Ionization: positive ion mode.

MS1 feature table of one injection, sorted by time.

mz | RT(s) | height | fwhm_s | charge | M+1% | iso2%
162.022 | 474 | 1.2e5 | 16 | - | - | -
212.053 | 474 | 8.9e4 | 11 | - | - | -
238.045 | 474 | 7.2e4 | 9 | - | - | -
491.157 | 474 | 6.9e4 | 9 | - | - | -
743.221 | 476 | 1.2e5 | 9 | - | - | -
158.117 | 476 | 1.0e5 | 16 | - | - | -
255.117 | 476 | 1.0e5 | 18 | - | - | -
218.150 | 476 | 7.6e4 | 20 | - | - | -
148.068 | 478 | 3.9e5 | 16 | - | - | -
131.034 | 478 | 2.6e5 | 16 | - | - | -
103.052 | 478 | 1.9e5 | 20 | - | - | -
307.095 | 478 | 1.8e5 | 16 | - | - | -
723.204 | 478 | 1.8e5 | 18 | - | - | -
148.050 | 478 | 1.8e5 | 18 | - | - | -
277.139 | 478 | 1.7e5 | 20 | - | - | -
130.054 | 478 | 1.5e5 | 16 | - | - | -
276.119 | 478 | 1.4e5 | 18 | - | - | -
207.095 | 478 | 1.3e5 | 25 | - | - | -
115.123 | 478 | 8.3e4 | 31 | - | - | -
84.058 | 478 | 6.8e4 | 44 | - | - | -
281.149 | 478 | 5.8e4 | 14 | - | - | -
122.081 | 480 | 6.6e5 | 31 | - | - | -
148.065 | 480 | 6.2e5 | 20 | 1 | 17 | -
184.064 | 480 | 3.4e5 | 18 | - | - | -
85.042 | 480 | 3.0e5 | 16 | - | - | -
115.087 | 480 | 2.1e5 | 22 | - | - | -
148.071 | 480 | 2.0e5 | 18 | - | - | -
619.204 | 480 | 1.9e5 | 15 | - | - | -
147.915 | 480 | 1.8e5 | 18 | - | - | -
164.092 | 480 | 1.5e5 | 20 | - | - | -
70.066 | 480 | 1.3e5 | 13 | - | - | -
184.061 | 480 | 1.2e5 | 13 | - | - | -
148.046 | 480 | 1.2e5 | 13 | - | - | -
173.165 | 480 | 9.8e4 | 18 | - | - | -
158.092 | 480 | 9.3e4 | 18 | - | - | -
150.058 | 480 | 8.9e4 | 31 | - | - | -
387.190 | 480 | 8.7e4 | 13 | - | - | -
189.087 | 480 | 7.9e4 | 13 | - | - | -
114.055 | 480 | 7.8e4 | 25 | - | - | -
70.065 | 480 | 6.9e4 | 20 | - | - | -
109.102 | 480 | 6.6e4 | 29 | - | - | -
230.139 | 480 | 5.5e4 | 33 | - | - | -
184.044 | 480 | 5.0e4 | 16 | - | - | -
172.060 | 481 | 5.8e5 | 18 | 1 | 18 | -
200.103 | 481 | 4.5e5 | 15 | - | - | -
160.073 | 481 | 4.1e5 | 17 | - | - | -
191.068 | 481 | 3.3e5 | 20 | - | - | -
238.092 | 481 | 3.2e5 | 28 | - | - | -
148.205 | 481 | 1.7e5 | 20 | - | - | -
463.170 | 481 | 1.5e5 | 13 | - | - | -
85.029 | 481 | 9.6e4 | 18 | - | - | -
148.040 | 481 | 9.1e4 | 16 | - | - | -
282.279 | 481 | 7.8e4 | 73 | - | - | -
80.050 | 481 | 6.2e4 | 31 | - | - | -
249.108 | 483 | 5.7e5 | 18 | 1 | 15 | -
184.082 | 483 | 4.3e5 | 22 | - | - | -
88.113 | 483 | 4.0e5 | 32 | - | - | -
144.065 | 483 | 2.9e5 | 6 | - | - | -
130.045 | 483 | 2.3e5 | 15 | - | - | -
130.055 | 483 | 2.0e5 | 13 | - | - | -
184.084 | 483 | 1.6e5 | 20 | - | - | -
133.097 | 483 | 1.5e5 | 20 | - | - | -
132.138 | 483 | 1.4e5 | 11 | - | - | -
198.085 | 483 | 1.0e5 | 8 | - | - | -
141.066 | 483 | 1.0e5 | 15 | - | - | -
152.107 | 483 | 9.5e4 | 20 | - | - | -
194.102 | 483 | 8.5e4 | 22 | - | - | -
262.128 | 483 | 5.4e4 | 19 | - | - | -
425.044 | 485 | 6.0e5 | 16 | 1 | 12 | -
125.000 | 485 | 4.1e5 | 20 | - | - | -
156.042 | 485 | 3.4e5 | 20 | - | - | -
145.061 | 485 | 2.8e5 | 15 | - | - | -
125.071 | 485 | 2.6e5 | 26 | - | - | -
408.233 | 485 | 1.2e5 | 18 | - | - | -
152.067 | 485 | 1.1e5 | 18 | - | - | -
183.871 | 485 | 8.6e4 | 20 | - | - | -
206.055 | 485 | 8.5e4 | 26 | - | - | -
139.061 | 485 | 8.3e4 | 17 | - | - | -
810.599 | 485 | 6.8e4 | 24 | - | - | -
213.094 | 485 | 6.2e4 | 17 | - | - | -
184.065 | 487 | 5.2e5 | 15 | - | - | -
367.139 | 487 | 4.3e5 | 13 | - | - | -
267.097 | 487 | 3.7e5 | 17 | - | - | -
148.052 | 487 | 3.4e5 | 22 | - | - | -
205.053 | 487 | 3.3e5 | 18 | - | - | -
457.168 | 487 | 2.6e5 | 13 | - | - | -
185.070 | 487 | 2.1e5 | 26 | - | - | -
395.161 | 487 | 1.9e5 | 19 | - | - | -
86.052 | 487 | 1.3e5 | 18 | - | - | -
665.098 | 487 | 1.3e5 | 15 | - | - | -
305.047 | 487 | 1.3e5 | 17 | - | - | -
482.143 | 487 | 1.1e5 | 13 | - | - | -
84.042 | 487 | 1.0e5 | 13 | - | - | -
123.080 | 487 | 9.4e4 | 37 | - | - | -
182.190 | 487 | 8.7e4 | 40 | - | - | -
109.076 | 487 | 8.2e4 | 29 | - | - | -
152.071 | 487 | 7.2e4 | 22 | - | - | -
149.084 | 487 | 7.0e4 | 28 | - | - | -
184.274 | 487 | 6.8e4 | 15 | - | - | -
452.132 | 487 | 6.8e4 | 15 | - | - | -
133.105 | 487 | 6.1e4 | 13 | - | - | -
420.162 | 487 | 6.1e4 | 17 | - | - | -
153.051 | 487 | 5.8e4 | 9 | - | - | -
184.080 | 489 | 3.3e5 | 22 | - | - | -
86.097 | 489 | 2.5e5 | 15 | - | - | -
279.686 | 489 | 2.3e5 | 15 | 2 | 32 | -
145.050 | 489 | 1.6e5 | 18 | - | - | -
203.068 | 489 | 1.4e5 | 11 | - | - | -
194.084 | 489 | 1.1e5 | 79 | - | - | -
84.081 | 489 | 1.0e5 | 40 | - | - | -
123.092 | 489 | 5.7e4 | 20 | - | - | -
128.143 | 489 | 5.2e4 | 38 | - | - | -
163.133 | 489 | 3.8e4 | 15 | - | - | -
126.103 | 491 | 3.2e5 | 15 | - | - | -
120.045 | 491 | 1.9e5 | 19 | - | - | -
166.026 | 491 | 1.7e5 | 20 | - | - | -
136.051 | 491 | 9.3e4 | 7 | - | - | -
336.139 | 491 | 8.7e4 | 13 | - | - | -
138.055 | 491 | 8.0e4 | 27 | - | - | -
161.092 | 491 | 7.9e4 | 13 | - | - | -
184.088 | 491 | 6.7e4 | 13 | - | - | -
262.050 | 492 | 7.1e5 | 20 | - | - | -
220.081 | 492 | 5.2e5 | 34 | 1 | 18 | -
248.113 | 492 | 1.6e5 | 13 | - | - | -
223.144 | 492 | 1.5e5 | 28 | - | - | -
433.167 | 492 | 1.2e5 | 9 | - | - | -
182.118 | 492 | 1.0e5 | 19 | - | - | -
514.196 | 492 | 9.0e4 | 13 | - | - | -
116.034 | 492 | 8.0e4 | 13 | - | - | -
332.561 | 492 | 8.0e4 | 11 | - | - | -
139.123 | 492 | 7.1e4 | 11 | - | - | -
132.066 | 492 | 6.1e4 | 17 | - | - | -
295.150 | 492 | 4.3e4 | 15 | - | - | -
116.071 | 494 | 6.4e5 | 9 | - | - | -
470.143 | 494 | 6.3e5 | 15 | 1 | 26 | 16
274.103 | 494 | 5.0e5 | 17 | 1 | 9 | -
384.114 | 494 | 4.6e5 | 15 | 1 | 21 | -
345.105 | 494 | 3.1e5 | 15 | - | - | -
146.081 | 494 | 3.0e5 | 100 | - | - | -
181.133 | 494 | 3.0e5 | 26 | 1 | 14 | -
163.073 | 494 | 2.6e5 | 17 | - | - | -
198.209 | 494 | 2.5e5 | 44 | - | - | -
141.113 | 494 | 2.4e5 | 72 | - | - | -
478.148 | 494 | 1.5e5 | 17 | - | - | -
278.123 | 494 | 1.5e5 | 13 | - | - | -
335.063 | 494 | 1.5e5 | 19 | - | - | -
98.060 | 494 | 1.2e5 | 17 | - | - | -
185.092 | 494 | 1.1e5 | 15 | - | - | -
285.119 | 494 | 1.1e5 | 15 | - | - | -
272.087 | 494 | 9.6e4 | 18 | - | - | -
143.081 | 494 | 8.8e4 | 64 | - | - | -
121.065 | 494 | 7.5e4 | 9 | - | - | -
280.102 | 494 | 6.6e4 | 19 | - | - | -
428.176 | 494 | 5.1e4 | 8 | - | - | -
103.087 | 494 | 4.7e4 | 33 | - | - | -
169.133 | 494 | 3.9e4 | 33 | - | - | -
110.027 | 494 | 3.3e4 | 31 | - | - | -
135.042 | 496 | 4.0e5 | 17 | - | - | -
134.081 | 496 | 3.3e5 | 17 | - | - | -
379.116 | 496 | 1.1e5 | 19 | - | - | -
252.072 | 496 | 9.8e4 | 17 | - | - | -
524.147 | 496 | 7.1e4 | 11 | - | - | -
172.116 | 496 | 6.3e4 | 40 | - | - | -
180.102 | 496 | 5.9e4 | 36 | - | - | -
144.138 | 496 | 5.6e4 | 23 | - | - | -
196.073 | 496 | 5.0e4 | 21 | - | - | -
177.087 | 496 | 4.4e4 | 13 | - | - | -
132.102 | 498 | 6.6e5 | 10 | - | - | -
172.071 | 498 | 4.0e5 | 15 | - | - | -
88.040 | 498 | 3.3e5 | 15 | - | - | -
219.097 | 498 | 1.5e5 | 24 | - | - | -
74.024 | 498 | 1.3e5 | 15 | - | - | -
137.055 | 498 | 1.0e5 | 17 | - | - | -
270.148 | 498 | 7.5e4 | 19 | - | - | -
323.181 | 498 | 6.8e4 | 11 | - | - | -
105.066 | 498 | 6.5e4 | 36 | - | - | -
209.013 | 498 | 4.6e4 | 35 | - | - | -
199.180 | 498 | 4.6e4 | 34 | - | - | -
185.165 | 498 | 4.1e4 | 36 | - | - | -
201.087 | 498 | 4.0e4 | 8 | - | - | -
169.097 | 498 | 3.6e4 | 29 | - | - | -
150.112 | 498 | 3.4e4 | 25 | - | - | -
150.091 | 498 | 3.3e4 | 31 | - | - | -
279.170 | 500 | 6.7e4 | 15 | - | - | -
562.094 | 500 | 6.3e4 | 14 | - | - | -
234.077 | 500 | 4.8e4 | 27 | - | - | -
490.148 | 500 | 4.6e4 | 15 | - | - | -
511.096 | 500 | 3.8e4 | 12 | - | - | -
267.090 | 500 | 3.0e4 | 17 | - | - | -
140.071 | 500 | 2.6e4 | 12 | - | - | -
282.118 | 502 | 8.6e4 | 21 | - | - | -
217.154 | 502 | 7.6e4 | 12 | - | - | -
271.103 | 502 | 7.2e4 | 15 | - | - | -
186.149 | 502 | 3.5e4 | 27 | - | - | -
521.200 | 502 | 3.3e4 | 10 | - | - | -
112.051 | 504 | 2.0e5 | 19 | - | - | -
306.058 | 504 | 1.8e5 | 10 | - | - | -
274.092 | 504 | 1.6e5 | 15 | 1 | 16 | -
293.099 | 504 | 7.9e4 | 17 | - | - | -
175.082 | 504 | 7.4e4 | 12 | - | - | -
263.123 | 504 | 7.1e4 | 19 | - | - | -
310.132 | 504 | 7.1e4 | 32 | - | - | -
245.061 | 504 | 5.7e4 | 10 | - | - | -
180.087 | 504 | 5.3e4 | 12 | - | - | -
204.123 | 504 | 4.9e4 | 31 | - | - | -
205.118 | 504 | 4.8e4 | 12 | - | - | -
360.060 | 504 | 4.1e4 | 12 | - | - | -
195.003 | 504 | 3.8e4 | 14 | - | - | -
181.014 | 504 | 3.7e4 | 23 | - | - | -
147.084 | 504 | 3.5e4 | 23 | - | - | -
81.045 | 506 | 7.2e5 | 25 | - | - | -
313.123 | 506 | 3.0e5 | 15 | - | - | -
89.035 | 506 | 2.2e5 | 44 | - | - | -
264.107 | 506 | 1.6e5 | 15 | - | - | -
246.097 | 506 | 1.3e5 | 15 | - | - | -
334.136 | 506 | 8.1e4 | 14 | - | - | -
247.129 | 506 | 5.6e4 | 19 | - | - | -
347.156 | 506 | 5.3e4 | 23 | - | - | -
188.128 | 506 | 5.2e4 | 31 | - | - | -
264.038 | 506 | 5.2e4 | 12 | - | - | -
332.094 | 506 | 3.7e4 | 12 | - | - | -
661.126 | 506 | 3.1e4 | 8 | - | - | -
114.092 | 508 | 4.9e5 | 17 | - | - | -
378.070 | 508 | 1.1e5 | 15 | - | - | -
295.113 | 508 | 7.6e4 | 25 | - | - | -
336.149 | 508 | 5.2e4 | 17 | - | - | -
79.022 | 508 | 4.1e4 | 33 | - | - | -
167.048 | 508 | 2.8e4 | 12 | - | - | -
98.985 | 510 | 5.1e5 | 14 | - | - | -
129.077 | 510 | 3.4e5 | 44 | - | - | -
249.063 | 510 | 2.7e5 | 18 | - | - | -
190.047 | 510 | 2.6e5 | 14 | - | - | -
345.034 | 510 | 1.6e5 | 12 | - | - | -
164.055 | 510 | 1.2e5 | 17 | - | - | -
396.106 | 510 | 8.0e4 | 16 | - | - | -
151.086 | 510 | 7.9e4 | 25 | - | - | -
467.126 | 510 | 7.1e4 | 16 | - | - | -
116.011 | 510 | 6.8e4 | 12 | - | - | -
142.050 | 510 | 4.5e4 | 18 | - | - | -
527.075 | 510 | 3.8e4 | 14 | - | - | -
182.081 | 510 | 3.8e4 | 29 | - | - | -
156.102 | 510 | 2.8e4 | 18 | - | - | -
165.102 | 510 | 2.6e4 | 8 | - | - | -
114.128 | 510 | 2.4e4 | 10 | - | - | -
187.127 | 510 | 2.3e4 | 16 | - | - | -
195.088 | 510 | 2.2e4 | 12 | - | - | -
245.113 | 512 | 5.0e5 | 16 | 1 | 11 | -
276.119 | 512 | 2.6e5 | 18 | - | - | -
302.063 | 512 | 1.3e5 | 20 | - | - | -
560.078 | 512 | 1.1e5 | 14 | - | - | -
284.052 | 512 | 1.1e5 | 17 | - | - | -
139.075 | 512 | 1.0e5 | 61 | - | - | -
314.125 | 512 | 7.7e4 | 19 | 1 | 28 | -
130.123 | 512 | 7.1e4 | 33 | - | - | -
97.026 | 512 | 4.4e4 | 16 | - | - | -
214.047 | 512 | 4.1e4 | 10 | - | - | -
250.998 | 512 | 3.9e4 | 12 | - | - | -
308.134 | 512 | 3.9e4 | 19 | - | - | -
270.097 | 512 | 3.7e4 | 12 | - | - | -
184.027 | 512 | 3.4e4 | 12 | - | - | -
277.116 | 512 | 3.3e4 | 12 | - | - | -
293.053 | 512 | 3.0e4 | 18 | - | - | -
173.117 | 512 | 2.9e4 | 33 | - | - | -
304.113 | 512 | 2.6e4 | 18 | - | - | -
202.144 | 512 | 2.2e4 | 15 | - | - | -
196.133 | 512 | 2.2e4 | 10 | - | - | -
188.055 | 514 | 4.4e5 | 14 | 1 | 11 | -
354.139 | 514 | 3.1e5 | 27 | - | - | -
497.056 | 514 | 1.8e5 | 10 | - | - | -
206.079 | 514 | 1.3e5 | 16 | - | - | -
273.108 | 514 | 8.1e4 | 14 | - | - | -
106.087 | 514 | 6.7e4 | 29 | - | - | -
666.104 | 514 | 4.8e4 | 14 | - | - | -
276.144 | 514 | 4.0e4 | 33 | - | - | -
600.049 | 514 | 3.8e4 | 8 | - | - | -
263.087 | 514 | 3.8e4 | 12 | - | - | -
143.118 | 514 | 3.4e4 | 27 | - | - | -
194.154 | 514 | 2.8e4 | 18 | - | - | -
337.079 | 514 | 2.8e4 | 10 | - | - | -
137.107 | 514 | 2.7e4 | 27 | - | - | -
112.076 | 514 | 2.4e4 | 18 | - | - | -
311.135 | 514 | 2.4e4 | 15 | - | - | -
246.110 | 514 | 2.3e4 | 12 | - | - | -
120.091 | 514 | 2.2e4 | 16 | - | - | -
113.091 | 514 | 2.1e4 | 14 | - | - | -
177.064 | 516 | 1.8e5 | 16 | - | - | -
144.982 | 516 | 1.6e5 | 139 | - | - | -
266.087 | 516 | 1.2e5 | 36 | - | - | -
250.092 | 516 | 1.1e5 | 16 | - | - | -
332.156 | 516 | 7.2e4 | 17 | - | - | -
126.066 | 516 | 3.4e4 | 27 | - | - | -
174.112 | 516 | 3.2e4 | 29 | - | - | -
183.113 | 516 | 3.1e4 | 23 | - | - | -
248.053 | 516 | 3.1e4 | 12 | - | - | -
130.061 | 516 | 2.5e4 | 16 | - | - | -
179.077 | 516 | 2.4e4 | 10 | - | - | -
342.069 | 518 | 4.3e5 | 16 | 1 | 10 | -
131.118 | 518 | 1.2e5 | 19 | - | - | -
142.123 | 518 | 5.3e4 | 21 | - | - | -
309.165 | 518 | 4.2e4 | 16 | - | - | -
811.601 | 518 | 3.0e4 | 23 | - | - | -
246.170 | 518 | 3.0e4 | 16 | - | - | -
121.101 | 518 | 2.7e4 | 23 | - | - | -
118.082 | 518 | 2.7e4 | 16 | - | - | -
153.102 | 518 | 2.3e4 | 21 | - | - | -
127.062 | 519 | 2.0e5 | 82 | - | - | -
384.131 | 519 | 1.2e5 | 21 | - | - | -
649.077 | 519 | 8.1e4 | 12 | - | - | -
180.044 | 519 | 8.1e4 | 31 | - | - | -
306.111 | 519 | 4.0e4 | 10 | - | - | -
187.108 | 519 | 3.6e4 | 27 | - | - | -
188.092 | 519 | 3.2e4 | 25 | - | - | -
411.161 | 519 | 3.1e4 | 17 | - | - | -
752.071 | 521 | 2.9e5 | 10 | - | - | -
164.067 | 521 | 2.5e5 | 37 | - | - | -
186.076 | 521 | 2.2e5 | 19 | - | - | -
212.043 | 521 | 1.9e5 | 13 | - | - | -
260.053 | 521 | 1.7e5 | 16 | - | - | -
237.159 | 521 | 1.0e5 | 13 | - | - | -
97.028 | 521 | 8.6e4 | 17 | - | - | -
568.137 | 521 | 8.0e4 | 16 | - | - | -
332.108 | 521 | 6.9e4 | 17 | - | - | -
422.122 | 521 | 6.5e4 | 21 | - | - | -
169.086 | 521 | 5.8e4 | 33 | - | - | -
109.101 | 521 | 5.5e4 | 35 | - | - | -
154.123 | 521 | 4.6e4 | 31 | - | - | -
155.107 | 521 | 3.9e4 | 31 | - | - | -
244.094 | 521 | 3.8e4 | 18 | - | - | -
993.222 | 521 | 3.8e4 | 16 | - | - | -
227.067 | 521 | 3.7e4 | 29 | - | - | -
426.099 | 521 | 3.4e4 | 14 | - | - | -
332.323 | 521 | 2.7e4 | 19 | - | - | -
204.086 | 523 | 5.8e5 | 15 | 1 | 17 | -
231.097 | 523 | 3.7e5 | 15 | - | - | -
262.103 | 523 | 1.8e5 | 27 | - | - | -
123.040 | 523 | 1.7e5 | 19 | - | - | -
639.123 | 523 | 1.1e5 | 9 | - | - | -
84.081 | 523 | 9.6e4 | 8 | - | - | -
321.129 | 523 | 9.3e4 | 19 | - | - | -
231.134 | 523 | 7.9e4 | 9 | - | - | -
336.047 | 523 | 5.5e4 | 9 | - | - | -
783.571 | 523 | 4.0e4 | 29 | - | - | -
855.064 | 525 | 3.4e5 | 11 | - | - | -
138.055 | 525 | 2.3e5 | 15 | - | - | -
704.168 | 525 | 1.4e5 | 11 | - | - | -
491.032 | 525 | 1.2e5 | 13 | - | - | -
450.018 | 525 | 9.1e4 | 13 | - | - | -
131.162 | 525 | 8.4e4 | 46 | - | - | -
213.123 | 525 | 7.9e4 | 33 | - | - | -
136.056 | 525 | 6.0e4 | 12 | - | - | -
299.121 | 525 | 4.0e4 | 9 | - | - | -
625.115 | 527 | 6.4e5 | 13 | 1 | 26 | -
235.092 | 527 | 2.1e5 | 13 | - | - | -
353.112 | 527 | 1.8e5 | 16 | - | - | -
422.035 | 527 | 1.5e5 | 14 | - | - | -
300.084 | 527 | 1.2e5 | 11 | - | - | -
323.108 | 529 | 5.2e5 | 16 | 1 | 20 | -
324.128 | 529 | 4.4e5 | 11 | - | - | -
296.097 | 529 | 4.1e5 | 18 | 1 | 25 | -
569.055 | 529 | 3.8e5 | 11 | - | - | -
260.197 | 529 | 2.5e5 | 13 | - | - | -
292.113 | 529 | 1.2e5 | 24 | - | - | -
306.118 | 529 | 8.4e4 | 10 | - | - | -
104.113 | 531 | 4.4e5 | 19 | - | - | -
104.095 | 531 | 3.4e5 | 18 | - | - | -
191.066 | 531 | 3.0e5 | 18 | - | - | -
278.087 | 531 | 2.7e5 | 14 | - | - | -
144.102 | 531 | 1.7e5 | 16 | - | - | -
749.107 | 531 | 1.6e5 | 12 | - | - | -
190.118 | 531 | 1.5e5 | 18 | - | - | -
100.112 | 531 | 1.4e5 | 69 | - | - | -
123.081 | 531 | 9.6e4 | 53 | - | - | -
439.192 | 531 | 6.7e4 | 11 | - | - | -
283.045 | 533 | 5.1e5 | 12 | - | - | -
598.190 | 533 | 1.7e5 | 17 | - | - | -
187.071 | 533 | 1.3e5 | 9 | - | - | -
896.166 | 533 | 1.1e5 | 12 | - | - | -
178.986 | 533 | 1.1e5 | 12 | - | - | -
664.170 | 533 | 8.9e4 | 12 | - | - | -
105.043 | 533 | 7.9e4 | 45 | - | - | -
241.049 | 533 | 6.8e4 | 12 | - | - | -
79.030 | 533 | 6.4e4 | 22 | - | - | -
122.081 | 535 | 6.7e5 | 160 | - | - | -
116.107 | 535 | 4.4e5 | 22 | - | - | -
276.155 | 535 | 4.0e5 | 12 | - | - | -
219.134 | 535 | 2.7e5 | 12 | - | - | -
161.128 | 535 | 2.5e5 | 12 | - | - | -
298.159 | 535 | 2.1e5 | 10 | - | - | -
259.128 | 535 | 2.0e5 | 18 | - | - | -
386.130 | 535 | 1.4e5 | 10 | - | - | -
490.072 | 535 | 1.3e5 | 8 | - | - | -
157.170 | 535 | 8.5e4 | 22 | - | - | -
339.139 | 535 | 7.5e4 | 16 | - | - | -
104.193 | 536 | 4.6e5 | 14 | - | - | -
104.115 | 536 | 3.8e5 | 14 | - | - | -
148.097 | 536 | 1.4e5 | 18 | - | - | -
237.159 | 536 | 1.1e5 | 8 | - | - | -
104.101 | 538 | 3.8e5 | 16 | - | - | -
104.099 | 538 | 3.1e5 | 18 | - | - | -
104.119 | 538 | 2.9e5 | 10 | - | - | -
